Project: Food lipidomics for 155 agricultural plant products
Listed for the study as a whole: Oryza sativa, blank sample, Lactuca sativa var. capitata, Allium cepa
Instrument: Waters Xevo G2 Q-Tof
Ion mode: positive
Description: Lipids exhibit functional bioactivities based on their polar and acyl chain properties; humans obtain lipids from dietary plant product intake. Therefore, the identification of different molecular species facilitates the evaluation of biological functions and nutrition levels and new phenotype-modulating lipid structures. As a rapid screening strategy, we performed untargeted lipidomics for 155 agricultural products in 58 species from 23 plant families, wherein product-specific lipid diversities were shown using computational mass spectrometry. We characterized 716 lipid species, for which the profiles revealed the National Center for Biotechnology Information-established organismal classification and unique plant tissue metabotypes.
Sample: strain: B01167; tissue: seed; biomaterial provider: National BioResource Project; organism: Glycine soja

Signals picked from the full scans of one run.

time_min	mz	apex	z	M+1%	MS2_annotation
7.14	886.642	5.5e3	-	-
7.14	907.677	4.6e3	-	-
7.17	886.746	3.6e5	1	59
7.17	927.775	2.0e4	1	72	C57H103N2O7+
7.20	912.762	6.9e5	1	61	C57H102NO7+
7.20	953.787	3.3e4	1	65	C59H105N2O7+
7.20	917.712	1.3e4	1	58
7.20	913.657	6.5e3	-	-
7.20	933.689	6.1e3	1	65
7.20	926.775	5.8e3	-	-
7.20	956.797	4.1e3	-	-
7.20	1028.848	2.6e3	1	63
7.20	983.804	2.5e3	-	-
7.24	940.788	5.2e3	1	66
7.30	767.650	4.7e3	-	-
7.30	722.664	3.3e3	1	51
7.31	917.792	2.8e4	-	-
7.31	864.707	8.9e3	-	-
7.31	938.776	6.2e3	1	48
7.31	921.750	3.6e3	1	58
7.31	881.756	2.5e3	1	54
7.33	900.764	4.4e3	-	-
7.39	862.746	3.4e4	1	67	C53H100NO7+
7.39	895.680	1.1e4	1	63
7.39	911.650	5.8e3	-	-
7.39	814.691	4.1e3	-	-
7.39	904.729	4.0e3	1	86
7.39	903.773	3.0e3	-	-
7.42	890.720	1.9e6	1	58
7.42	931.749	5.2e4	1	70
7.42	1006.805	5.0e3	-	-
7.42	979.588	4.2e3	-	-
7.42	1020.824	2.8e3	-	-
7.46	888.763	3.5e5	1	61	C55H102NO7+
7.46	930.794	1.7e4	-	-
7.46	853.711	9.5e3	-	-
7.46	970.840	5.4e3	-	-
7.46	909.700	2.5e3	-	-
7.49	878.723	2.9e4	-	-
7.49	918.801	1.8e4	1	49
7.49	576.571	8.9e3	-	-
7.49	880.731	5.3e3	1	54
7.49	944.752	2.3e3	-	-
7.52	914.780	2.4e5	1	63	C57H104NO7+
7.52	840.706	6.3e4	1	58	TG 50:6, C53H90O6 [M+NH4]+
7.52	955.806	1.3e4	1	82
7.52	919.735	8.6e3	-	-
7.52	935.712	4.0e3	-	-
7.56	980.278	3.0e4	1	95
7.59	866.723	6.9e4	1	57	TG 52:7, C55H92O6 [M+NH4]+
7.59	942.808	7.9e3	1	51
7.59	940.797	7.8e3	1	60
7.59	920.819	3.4e3	-	-
7.59	903.788	2.8e3	1	40
7.62	914.666	3.8e3	-	-
7.65	864.762	1.4e4	1	58	C53H102NO7+
7.69	892.738	5.1e6	1	72	TG 54:8, C57H94O6 [M+NH4]+
7.69	933.763	9.9e4	1	64	C59H101N2O6+
7.69	893.621	8.6e4	-	-
7.69	983.608	9.3e3	1	62
7.69	1008.821	8.1e3	1	76
7.69	981.606	7.5e3	1	55
7.69	906.754	6.7e3	1	75
7.69	1022.836	4.8e3	1	68
7.69	968.818	2.4e3	-	-
7.72	963.781	3.6e3	-	-
7.75	854.720	5.3e4	1	60	TG 51:6, C54H92O6 [M+NH4]+
7.75	890.777	5.1e4	1	64
7.75	931.799	4.6e3	1	42
7.79	842.720	2.9e5	1	60	C53H96NO6+
7.79	880.735	7.9e4	1	64	C56H98NO6+
7.79	883.746	1.8e4	1	60
7.82	916.793	1.1e5	1	62	C57H106NO7+
7.82	957.820	7.8e3	1	80
7.85	708.626	8.3e3	1	50
7.85	944.821	3.4e3	-	-
7.85	920.810	2.9e3	-	-
7.88	868.736	1.3e6	1	58	C55H98NO6+
7.88	909.764	3.6e4	1	62
7.88	984.826	3.5e3	-	-
7.88	900.703	2.9e3	-	-
7.88	970.839	2.8e3	1	82
7.96	894.753	5.9e6	1	77
7.96	896.119	1.6e5	-	-
7.96	935.778	9.3e4	1	66
7.96	898.330	3.5e4	-	-
7.96	895.321	2.3e4	-	-
7.96	898.579	1.8e4	-	-
7.96	1055.296	1.5e4	-	-
7.96	1054.295	1.4e4	-	-
7.96	985.621	8.0e3	1	53
7.96	1010.832	7.8e3	1	64
7.96	983.621	6.5e3	1	62
7.96	878.734	4.5e3	-	-
8.00	1024.848	4.9e3	1	67
8.00	965.793	3.6e3	1	49
8.00	900.757	2.8e3	-	-
8.03	856.735	6.9e4	1	61	C54H98NO6+
8.03	818.719	3.6e4	1	53
8.03	899.715	7.9e3	-	-
8.03	923.791	6.3e3	-	-
8.03	942.808	4.8e3	1	68
8.03	915.687	3.8e3	1	49
8.06	844.735	3.4e5	1	58	C53H98NO6+
8.06	882.748	1.3e5	1	55	TG 53:6, C56H96O6 [M+NH4]+
8.06	880.714	6.5e4	1	66
8.06	921.766	3.5e4	1	45
8.06	892.789	1.2e4	-	-
8.06	886.764	1.0e4	-	-
8.06	391.284	4.3e3	-	-
8.10	918.809	1.3e4	1	74
8.10	972.855	3.0e3	-	-
8.14	908.768	2.7e4	1	59
8.14	875.717	9.0e3	-	-
8.14	968.827	3.7e3	1	59
8.14	946.836	2.9e3	-	-
8.17	870.754	4.1e6	1	64	C55H100NO6+
8.17	911.780	6.8e4	-	-	C57H103N2O6+
8.17	913.787	1.4e4	1	21
8.25	896.770	5.8e6	1	76	TG 54:6, C57H98O6 [M+NH4]+
8.25	898.137	1.5e5	-	-
8.25	897.653	1.1e5	1	72
8.25	899.126	1.1e5	-	-
8.25	897.910	6.7e4	-	-
8.25	899.367	4.7e4	-	-
8.25	900.350	2.8e4	-	-
8.25	899.625	2.6e4	-	-
8.25	1026.869	4.4e3	1	67
8.25	895.766	3.4e3	-	-
8.25	880.744	3.0e3	-	-
8.28	937.796	9.4e4	1	67	C59H105N2O6+
8.28	987.640	6.7e3	1	65
8.28	1012.855	6.7e3	1	68
8.28	985.640	5.5e3	1	73
8.28	897.237	3.5e3	-	-
8.32	858.753	4.9e4	1	58	TG 51:4, C54H96O6 [M+NH4]+
8.32	966.815	4.7e3	1	77
8.32	952.818	2.8e3	1	58
8.32	945.826	2.4e3	-	-
8.35	922.784	1.2e5	1	62	C59H104NO6+
8.35	820.737	6.9e4	1	57	C51H98NO6+
8.35	1129.315	2.1e4	1	111
8.35	862.755	2.9e3	-	-
8.39	884.769	1.5e5	1	63	C56H102NO6+
8.39	391.283	3.9e3	-	-
8.42	910.784	4.5e4	1	65
8.42	970.839	9.5e3	-	-
8.46	846.753	5.2e5	1	57	C53H100NO6+
8.49	872.769	5.2e6	1	71
8.49	873.648	9.2e4	-	-
8.49	913.795	8.4e4	1	67
8.49	875.101	7.1e4	-	-
8.49	873.399	2.7e4	-	-
8.49	988.854	6.0e3	1	78
8.49	961.637	5.5e3	-	-
8.49	1002.866	5.0e3	1	51
8.49	942.807	3.8e3	1	61
8.49	855.746	3.7e3	-	-
8.49	964.645	3.0e3	-	-
8.56	898.785	4.7e6	1	69	C57H104NO6+
8.56	902.129	2.1e4	-	-
8.56	902.367	6.1e3	-	-
8.56	834.758	5.6e3	1	46
8.61	899.154	1.1e5	1	84
8.61	939.811	8.5e4	1	65	C59H107N2O6+
8.61	899.671	7.6e4	1	62
8.61	898.671	6.7e4	-	-
8.61	899.928	4.2e4	-	-
8.61	901.386	1.4e4	-	-
8.61	1014.865	6.3e3	1	69
8.61	989.657	5.9e3	-	-
8.61	1028.882	4.4e3	-	-
8.61	897.744	3.6e3	-	-
8.64	987.657	4.9e3	1	71
8.64	899.033	4.4e3	-	-
8.64	969.829	3.8e3	-	-
8.64	968.825	3.6e3	-	-
8.67	919.714	3.6e3	-	-
8.71	924.801	2.2e5	1	66	C59H106NO6+
8.71	860.769	2.8e4	1	58
8.71	965.830	6.6e3	1	70
8.71	973.859	4.1e3	-	-
8.71	929.809	2.7e3	-	-
8.74	886.784	1.9e5	1	66	TG 53:4, C56H100O6 [M+NH4]+
8.78	848.767	2.4e6	1	56	TG 50:2, C53H98O6 [M+NH4]+
8.78	889.793	6.3e4	-	-	C55H105N2O6+
8.78	912.799	4.9e4	1	66
8.78	575.502	2.7e3	1	55
8.78	939.641	2.3e3	-	-
8.82	965.654	3.2e3	-	-
8.85	874.779	3.7e6	1	62
8.85	915.805	6.8e4	1	67
8.85	875.668	4.5e4	-	-
8.85	875.103	1.3e4	-	-
8.85	874.526	9.1e3	-	-
8.85	990.859	5.7e3	-	-
8.85	945.826	3.0e3	-	-
8.89	836.767	2.4e3	1	51
8.92	900.417	2.6e3	-	-
8.96	900.794	3.6e6	1	64
8.96	941.820	7.3e4	1	71
8.96	901.685	5.5e4	-	-
8.96	903.152	3.1e4	-	-
8.96	901.940	2.1e4	-	-
8.96	1016.880	6.0e3	1	69
8.96	905.802	5.5e3	-	-
8.96	901.456	5.4e3	-	-
8.96	989.663	4.8e3	1	65
8.96	901.370	3.4e3	-	-
8.96	904.380	2.8e3	-	-
8.96	901.259	2.4e3	-	-
8.99	901.896	2.2e4	-	-
8.99	901.040	6.5e3	-	-
8.99	970.834	3.9e3	1	84
8.99	1030.892	3.7e3	1	72
8.99	956.841	2.8e3	-	-
9.02	862.780	4.8e4	1	60	C54H104NO6+
9.06	938.811	1.2e4	-	-
9.10	888.798	1.1e5	1	61	C56H106NO6+
9.10	824.768	7.2e3	-	-
9.10	678.614	6.1e3	1	44
9.10	894.739	2.6e3	1	45
9.13	850.782	3.8e5	1	60
9.13	926.812	3.1e5	1	64	C59H108NO6+
9.13	914.815	2.6e4	-	-
9.13	968.844	8.0e3	1	37
9.13	931.771	4.3e3	-	-
9.23	917.824	4.2e4	1	67	C57H109N2O6+
9.23	882.754	4.8e3	1	28
9.23	992.884	4.4e3	-	-
9.23	877.122	3.5e3	-	-
9.27	876.798	1.6e6	1	58	C55H106NO6+
9.27	877.696	1.9e4	-	-
9.27	902.702	1.2e4	-	-
9.27	877.181	3.3e3	-	-
9.31	692.631	2.7e4	1	43
9.31	902.554	2.7e3	-	-
9.31	993.872	2.4e3	-	-
9.34	902.813	1.8e6	1	60	C57H108NO6+
9.34	952.830	6.0e4	1	65	TG 58:6, C61H106O6 [M+NH4]+
9.34	943.839	4.3e4	1	73	C59H111N2O6+
9.34	903.705	2.6e4	-	-
9.34	904.697	7.9e3	1	28
9.34	903.147	6.6e3	-	-
9.34	903.967	4.4e3	-	-
9.34	1019.897	2.9e3	1	25
9.37	907.774	9.5e3	1	56
9.37	972.858	3.5e3	-	-
9.41	940.829	5.7e4	1	67	C60H110NO6+
9.41	864.797	9.2e3	1	65
9.41	923.750	3.5e3	-	-
9.47	928.828	4.1e5	1	65	C59H110NO6+
9.47	969.853	1.6e4	1	76	C61H113N2O6+
9.47	949.757	4.5e3	1	57
9.51	890.812	2.5e4	1	61	C56H108NO6+
9.51	933.781	1.0e4	1	53
9.51	998.874	2.6e3	-	-
9.54	680.629	9.4e3	1	44
9.56	966.841	1.4e4	1	64	C62H112NO6+
9.56	848.746	7.5e3	1	59
9.59	917.833	7.8e3	-	-
9.59	852.796	5.1e3	1	42
9.59	896.764	4.0e3	-	-
9.59	894.759	2.7e3	1	54
9.62	959.802	8.0e3	1	53
9.62	884.771	2.7e3	-	-
9.65	954.843	4.4e5	1	66	C61H112NO6+
9.65	878.813	2.3e5	1	61	C55H108NO6+
9.65	995.871	1.5e4	1	76	C63H115N2O6+
9.65	919.839	1.0e4	1	63
9.65	975.772	3.8e3	-	-
9.65	899.760	2.4e3	1	66
9.68	916.827	1.6e4	-	-	C58H110NO6+
9.68	983.871	2.8e3	1	79
9.72	942.844	8.0e4	1	67	TG 57:4, C60H108O6 [M+NH4]+
9.72	694.646	5.0e4	1	50	C47H84NO2+
9.72	397.382	9.3e3	1	30
9.76	904.828	5.2e5	1	62	C57H110NO6+
9.76	945.855	2.4e4	1	61	C59H113N2O6+
9.76	909.785	9.5e3	1	68
9.76	925.758	4.1e3	1	61
9.79	904.678	4.0e3	1	43
9.79	974.867	2.5e3	-	-
9.82	930.844	1.8e5	1	65	C59H112NO6+
9.82	980.862	2.2e4	1	70	C63H114NO6+
9.86	935.799	6.4e3	1	59
9.88	936.793	4.5e3	-	-
9.88	892.824	3.5e3	1	64
9.90	968.859	6.4e4	1	63	C62H114NO6+
9.98	956.859	5.2e5	1	67	C61H114NO6+
9.98	997.883	1.7e4	1	76	C63H117N2O6+
9.98	1072.932	2.7e3	1	74
10.01	961.815	1.0e4	1	72
10.01	956.737	5.1e3	-	-
10.01	977.786	4.0e3	1	75
10.04	918.843	3.9e4	1	66	C58H112NO6+
10.09	944.860	2.5e4	1	71	TG 57:3, C60H110O6 [M+NH4]+
10.14	906.844	6.1e4	1	65	C57H112NO6+
10.14	1023.902	5.1e3	1	85
10.16	982.876	1.0e5	1	68	C63H116NO6+
10.16	987.831	4.7e3	1	88
10.16	947.871	4.1e3	1	61
10.22	970.877	7.0e4	1	68	C62H116NO6+
10.22	1011.905	3.6e3	1	67
10.28	932.861	3.1e5	1	64	C59H114NO6+
10.28	937.815	8.8e3	1	70
10.28	953.791	3.6e3	-	-
10.31	1048.948	2.8e3	1	52
10.31	1002.907	2.7e3	-	-
10.33	958.877	1.8e5	1	64	C61H116NO6+
10.38	999.908	7.2e3	1	74
10.38	963.835	6.8e3	1	69
10.38	979.807	2.9e3	1	61
10.39	920.863	4.4e3	1	75
10.41	996.894	1.2e4	1	73
10.48	984.893	1.2e5	1	69	TG 60:4, C63H114O6 [M+NH4]+
10.48	989.847	6.2e3	1	69
10.51	1025.920	6.0e3	1	83
10.51	1005.819	2.9e3	1	53
10.55	946.878	5.0e4	1	65	TG 57:2, C60H112O6 [M+NH4]+
10.55	951.826	3.8e3	1	52
10.58	972.894	2.4e4	1	73	C62H118NO6+
10.64	975.909	3.9e3	1	64
10.65	934.879	4.4e4	1	61
10.67	1010.909	8.3e3	1	74
10.67	939.831	3.0e3	1	53
10.75	998.910	1.2e4	1	78	TG 61:4, C64H116O6 [M+NH4]+
10.78	960.895	1.3e5	1	70	C61H118NO6+
10.78	965.850	7.6e3	1	63
10.78	1001.921	7.4e3	1	83
10.78	981.816	3.6e3	1	71
10.84	986.908	4.2e4	1	70	C63H120NO6+
10.85	991.863	2.8e3	-	-
10.89	1027.934	2.5e3	-	-
10.92	948.892	6.9e3	1	65
10.95	121.123	2.9e3	-	-
10.96	988.887	2.6e3	-	-
10.98	1012.922	9.1e3	1	74
10.98	391.283	9.1e3	-	-
11.04	974.908	1.8e4	1	68	C62H120NO6+
11.09	228.198	2.5e3	-	-
11.11	962.902	5.5e3	-	-	TG 58:1, C61H116O6 [M+NH4]+
11.12	1000.922	4.7e3	1	71
11.12	419.314	4.2e3	1	42
11.19	962.908	1.4e4	1	73	TG 58:1, C61H116O6 [M+NH4]+
11.28	990.940	3.5e3	-	-
11.32	988.924	2.2e4	1	65	TG 60:2, C63H118O6 [M+NH4]+
11.33	419.312	3.6e3	1	43
11.33	1029.946	2.8e3	-	-
11.40	1014.933	3.4e3	-	-
11.41	419.317	4.0e3	-	-
11.41	1015.941	2.6e3	-	-
11.42	419.312	4.0e3	1	36
11.44	170.129	2.7e3	-	-
11.44	1014.937	2.5e3	-	-
11.60	1002.937	2.7e3	-	-
11.64	392.287	2.8e3	-	-
11.68	392.286	2.9e3	-	-
11.80	990.944	2.4e3	1	85
11.80	896.772	2.6e3	-	-
11.80	149.931	2.4e3	-	-
11.83	170.129	3.1e3	-	-
11.99	1195.126	3.7e3	1	94
12.01	228.195	2.7e3	-	-
12.03	170.129	2.8e3	-	-
12.08	427.377	2.4e3	-	-
12.17	392.287	2.5e3	-	-
12.17	149.024	2.4e3	-	-
12.38	419.314	5.3e3	-	-
12.42	392.291	2.5e3	-	-
12.43	392.286	3.1e3	-	-
12.45	228.195	2.6e3	-	-
12.51	391.283	9.3e3	-	-
12.81	227.128	2.4e3	-	-
12.83	898.778	4.7e3	1	42
12.83	234.056	3.2e3	-	-
12.84	896.765	5.8e3	1	75
12.84	527.859	4.1e3	-	-
12.84	900.795	2.5e3	1	48
12.84	541.874	5.1e3	-	-
13.20	146.982	5.5e3	-	-
13.29	144.983	1.2e4	1	8
13.48	169.086	2.5e3	1	10
13.60	169.086	2.7e3	-	-
13.79	169.087	2.8e3	-	-
